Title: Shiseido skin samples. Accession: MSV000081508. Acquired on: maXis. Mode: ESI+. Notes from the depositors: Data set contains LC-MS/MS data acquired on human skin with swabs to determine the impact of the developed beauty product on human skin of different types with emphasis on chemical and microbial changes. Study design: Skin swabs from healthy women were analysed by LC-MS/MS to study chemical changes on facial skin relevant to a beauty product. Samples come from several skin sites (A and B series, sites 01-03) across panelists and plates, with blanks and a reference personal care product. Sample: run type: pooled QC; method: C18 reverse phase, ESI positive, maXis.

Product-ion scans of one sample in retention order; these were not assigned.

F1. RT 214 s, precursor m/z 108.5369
86.0080:20 93.6846:4 98.5122:100 106.5090:25

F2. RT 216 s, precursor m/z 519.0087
129.0497:11 136.9118:12 196.9082:10 200.9170:9 226.9350:3 234.8893:17 238.9512:6 251.0780:7 251.9122:14 263.0401:7 271.0173:10 284.8291:14 298.8555:10 306.8665:10 321.9258:10 328.8603:7 334.8793:8 339.9730:22 348.8660:11 355.2553:5 368.9541:11 369.7142:5 369.8855:7 375.3963:10 390.2849:16 420.8436:9 421.9930:10 423.4743:6 427.9204:16 428.8317:15 430.9001:8 453.9527:10 498.4852:93 499.8969:9 507.4965:100 508.0148:26

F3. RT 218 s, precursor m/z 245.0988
185.0386:5 204.0299:4 218.9910:5 225.0048:11 226.9973:9 228.2396:5 228.9607:4 229.9539:13 240.9334:8 243.1165:7 245.1012:100

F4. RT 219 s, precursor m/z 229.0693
88.9458:3 99.9815:13 170.0477:4 193.0509:9 206.0340:10 209.9481:11 211.0959:8 212.9200:12 229.0681:100

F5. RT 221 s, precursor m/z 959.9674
153.0188:2 382.9746:7 411.6595:2 430.9530:7 431.4318:3 457.2766:12 462.9695:7 514.7167:8 568.7830:2 580.7260:6 620.9313:6 711.9476:3 714.0085:9 770.9441:8 774.9606:9 825.9865:7 836.0027:10 836.7902:13 845.6808:6 867.5334:3 902.0204:8 924.6136:7 955.2527:4 957.9834:12 959.9614:100

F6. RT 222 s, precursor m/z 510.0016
95.0118:19 237.0440:9 247.9390:8 265.8369:7 299.9354:13 312.9600:24 316.0657:6 318.8739:17 327.8478:10 344.8168:17 348.1050:9 368.8714:11 379.9095:19 382.2020:16 384.6505:23 388.8920:16 388.9738:13 390.8420:22 390.9064:14 395.0936:6 401.8235:12 410.8760:15 418.7655:19 425.8031:13 436.7841:29 453.9398:21 458.8856:14 471.8728:15 480.8138:12 492.8483:19 498.4834:17 498.9887:22 500.9941:11 507.4986:100 507.9922:21 508.2339:11

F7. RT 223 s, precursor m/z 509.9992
95.0094:19 197.9568:22 202.9032:23 223.0891:29 247.9279:19 321.9254:16 330.8684:21 378.9530:28 390.8095:13 410.8844:16 450.8629:24 450.9189:30 451.4925:12 453.9495:14 467.1838:10 498.4926:100 504.0483:8 504.2773:12 504.4312:9 506.4144:13 506.9337:21 507.5042:65

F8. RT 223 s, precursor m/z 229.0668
123.1167:9 158.1050:13 168.9096:11 175.0695:14 193.9778:13 206.9784:10 209.0286:10 209.9255:11 209.9507:8 219.0351:10 221.0789:11 227.2595:5 229.0662:100

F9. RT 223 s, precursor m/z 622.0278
271.9248:16 293.1097:10 328.2502:8 340.8104:16 342.2626:11 347.3058:7 351.9551:20 367.8818:17 371.7870:17 371.9703:12 374.8053:11 382.9922:8 388.8305:4 393.9765:17 394.0168:6 413.9854:7 414.8362:10 416.9670:10 420.8237:6 437.1070:6 446.2898:9 446.8605:11 447.8658:11 480.2035:13 494.0019:7 500.2919:19 512.8224:16 519.8528:13 524.8632:17 534.8965:10 540.3388:6 596.8150:10 604.9237:8 619.1135:7 622.0250:100

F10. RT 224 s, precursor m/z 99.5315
79.0187:100 80.9930:55 88.0207:88

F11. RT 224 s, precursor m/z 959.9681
176.0345:11 272.9511:13 337.8208:3 355.9105:10 461.0348:14 482.8112:10 552.9506:16 584.7756:3 611.9472:5 628.7224:8 634.7791:11 673.7377:10 684.7794:3 687.2010:11 702.6990:9 715.9611:4 718.7328:12 720.6434:16 720.7060:10 731.6941:10 733.9309:6 753.7078:6 795.6478:7 833.8976:6 835.1312:10 849.6680:4 868.2259:14 877.6759:4 903.0131:10 909.6255:4 922.0136:5 927.6028:7 945.9189:3 957.9993:26 959.9652:100

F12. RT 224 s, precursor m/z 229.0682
187.1431:10 193.0538:8 195.1066:13 198.0978:15 202.0477:12 203.1355:8 206.0374:7 212.1669:8 229.0673:100

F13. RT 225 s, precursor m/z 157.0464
116.9695:8 124.9726:11 138.9902:7 140.9815:11 157.0475:100

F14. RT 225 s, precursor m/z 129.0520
117.0320:14 129.0522:100

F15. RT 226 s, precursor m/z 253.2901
85.1034:34 95.0592:8 98.9742:8 123.0787:8 163.0237:7 174.9884:9 181.0316:7 198.9278:18 216.9437:25 221.9293:9 231.0886:6 233.0565:9 233.9696:12 234.9534:100 235.1480:8 237.0526:5 237.2264:5 238.1770:7

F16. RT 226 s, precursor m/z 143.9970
84.9491:98 84.9666:26 101.9100:20 102.9685:100 103.0011:54 103.0613:40 104.0058:69 121.9615:72 143.9951:100

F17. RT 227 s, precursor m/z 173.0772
113.0257:11 113.9609:5 117.0545:8 150.0166:5 162.1927:2 167.9511:5 173.0787:100

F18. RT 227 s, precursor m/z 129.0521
85.0689:9 88.0757:6 92.9438:7 101.0693:5 105.0220:5 129.0529:100

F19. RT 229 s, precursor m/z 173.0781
130.0381:7 131.0311:7 142.9797:10 167.8570:2 173.0780:100

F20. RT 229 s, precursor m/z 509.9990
150.9648:23 191.0527:14 207.0630:23 215.8997:30 241.1072:28 331.8900:24 341.9414:18 342.9107:21 343.7942:15 361.0178:23 387.8605:23 395.9850:21 419.3377:25 421.8678:23 439.9353:18 440.8298:29 442.4854:16 446.1118:14 451.4933:36 451.9577:27 457.0765:14 463.4511:18 466.9669:17 469.8787:26 472.8473:14 473.1714:20 476.5833:14 490.1124:28 490.8579:25 498.4846:57 500.9974:24 505.9922:14 506.8237:20 507.4958:100 507.9059:25 508.0055:48

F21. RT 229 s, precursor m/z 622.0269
157.0508:9 228.9073:10 228.9686:12 248.9800:8 250.9133:5 269.9424:13 286.9561:6 287.9495:5 300.1094:11 331.9514:6 337.0605:6 344.8188:8 351.9630:7 391.9734:8 393.9710:10 398.8868:11 399.3516:9 406.3412:7 411.8885:11 413.9730:7 430.8440:7 455.9876:12 466.8630:10 482.8858:7 489.8119:9 498.7994:15 506.9550:9 516.6931:13 532.0684:8 553.7811:11 554.7921:7 555.7851:10 585.1125:11 602.8968:11 611.6260:14 622.0250:100

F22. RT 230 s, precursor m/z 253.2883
155.1784:15 165.0560:13 198.9331:13 207.0507:20 208.9308:20 216.9413:28 216.9548:25 219.9352:4 233.9669:10 234.9493:100 235.1165:11 235.9645:16 236.9284:3 236.9594:13 237.1486:14

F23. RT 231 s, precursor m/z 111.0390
79.8932:15 88.0215:37 96.0115:100 100.0217:52 109.0371:44

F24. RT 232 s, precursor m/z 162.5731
79.0183:43 84.9590:100 125.9857:69 131.9712:28 137.0099:38 138.9931:38 142.9843:58 143.9949:33 145.9935:12

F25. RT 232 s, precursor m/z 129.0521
114.0418:14 129.0535:100

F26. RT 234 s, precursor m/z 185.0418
124.9772:41 142.9814:36 163.1076:43 163.9628:21 181.1242:24 185.0406:100

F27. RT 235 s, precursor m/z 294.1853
85.1014:6 157.0428:3 165.8887:7 189.1213:4 195.0497:3 205.1005:5 215.0809:9 217.0486:5 226.9511:4 235.1694:5 237.0137:4 243.0141:1 254.0483:2 259.1356:5 272.9300:4 273.1280:4 274.1238:6 278.9000:3 279.9265:8 294.1870:100

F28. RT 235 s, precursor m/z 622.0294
212.9155:9 244.9250:10 247.9273:10 248.9248:7 254.9357:4 269.9340:9 274.9355:8 314.8365:10 327.9590:8 346.9990:5 360.8373:5 365.0247:8 372.9585:5 373.9533:5 392.8513:12 401.8143:9 410.8318:6 411.9793:7 416.9836:8 423.7744:13 426.8139:6 441.9289:8 450.8437:7 483.5090:12 492.7623:7 508.7910:9 515.1644:7 537.8815:5 540.0142:17 541.7734:11 552.0516:7 572.9323:5 607.2542:6 614.0746:9 615.0170:7 622.0266:100

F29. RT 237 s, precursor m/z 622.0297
219.0729:12 223.9352:16 253.9141:14 287.9474:14 292.9146:13 305.8388:9 306.9370:5 326.1260:2 330.9672:12 352.9404:10 353.8235:11 377.1755:3 387.9296:2 420.0553:15 432.9448:8 457.9763:9 471.2840:3 484.5089:8 510.9484:5 515.4653:14 525.3127:5 525.5997:5 528.9332:9 541.0064:7 543.8047:8 562.7526:6 587.7580:8 603.7368:5 604.0276:6 622.0247:100

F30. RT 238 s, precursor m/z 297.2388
117.0900:66 141.0822:44 154.9299:64 158.9581:100 190.0443:60 208.0878:94 269.1258:44 295.2624:26

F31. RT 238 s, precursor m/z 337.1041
151.0967:17 158.9581:15 209.0874:14 225.1095:15 305.1302:11 308.9189:18 314.3848:11 318.9510:15 319.2802:10 319.9097:9 328.9270:11 335.0099:13 335.1734:22 337.1046:100

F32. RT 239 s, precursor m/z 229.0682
175.0383:15 189.9761:22 193.0392:12 194.9059:21 208.9434:12 229.0667:100

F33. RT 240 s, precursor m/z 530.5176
270.0943:23 301.1406:56 316.9341:40 352.1126:14 358.9104:32 376.9738:19 378.8249:22 385.8013:32 386.8998:23 396.3516:17 396.9808:17 411.7951:29 413.4391:36 419.8281:27 422.3369:13 423.8825:30 429.8319:25 435.3010:9 437.3480:5 443.4171:31 451.4849:27 451.7456:28 453.9567:21 457.6720:6 464.7896:28 478.8505:32 492.6946:19 496.8366:19 498.3430:4 498.4873:21 507.5022:100 516.0017:30 516.4684:6 520.0132:22 521.0639:7 528.8067:12

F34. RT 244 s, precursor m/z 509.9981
143.0188:7 144.1391:19 183.0354:6 247.9792:10 248.9933:9 259.9479:20 272.8580:16 319.2591:13 326.9070:18 327.8148:14 334.8512:10 345.8907:13 350.0892:15 357.8198:14 374.8519:13 379.9303:16 392.7972:13 398.8373:13 398.9846:16 404.9077:18 407.0143:17 433.9507:15 434.7791:12 438.7952:8 439.7914:7 441.4919:16 477.4282:21 487.0041:10 489.8766:23 498.4956:35 499.7875:18 501.3275:5 504.8318:15 507.5008:100 507.9062:10 507.9932:26

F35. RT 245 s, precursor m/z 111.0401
88.0238:62 92.9419:46 93.0729:78 97.0284:55 99.0162:100

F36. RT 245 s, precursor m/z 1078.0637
157.0472:100 157.0812:76 158.0857:8 159.0932:14 410.0365:9 416.8930:5 473.9753:13 481.8271:10 606.7317:5 645.9769:5 768.6621:10 790.3517:7 848.9030:8 852.6629:6 869.6277:4 874.7094:4 898.7213:5 943.9726:11 944.8279:2 959.7034:5 965.7325:6 977.9347:9 994.0930:10 997.7625:3 1012.7869:6 1063.2314:5

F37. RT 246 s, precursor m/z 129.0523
84.0825:11 129.0527:100

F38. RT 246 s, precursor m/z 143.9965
81.0690:43 84.9610:100 85.9642:61 88.1112:72 99.0007:58 99.0827:72 102.9685:54 126.9983:51

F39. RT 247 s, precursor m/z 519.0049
95.0102:20 172.0391:21 187.0714:21 228.9139:22 230.0721:26 232.9235:14 256.9596:16 265.1494:8 277.0673:14 297.8806:4 332.8555:8 347.3871:30 377.8766:14 379.2806:9 438.3357:4 438.8181:20 442.4978:20 448.9965:19 452.8167:20 459.8994:31 467.3229:12 470.8776:12 474.1618:18 480.4842:22 484.6958:10 492.8275:8 498.4886:45 498.6694:14 500.7899:12 507.4882:100 507.9848:19 508.5111:15 516.5086:17 517.3318:20

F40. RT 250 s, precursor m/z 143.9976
84.8809:13 84.9537:100 99.0021:57 99.9291:16 102.9768:26 122.0175:78 133.9799:70 138.9956:72 144.0012:43
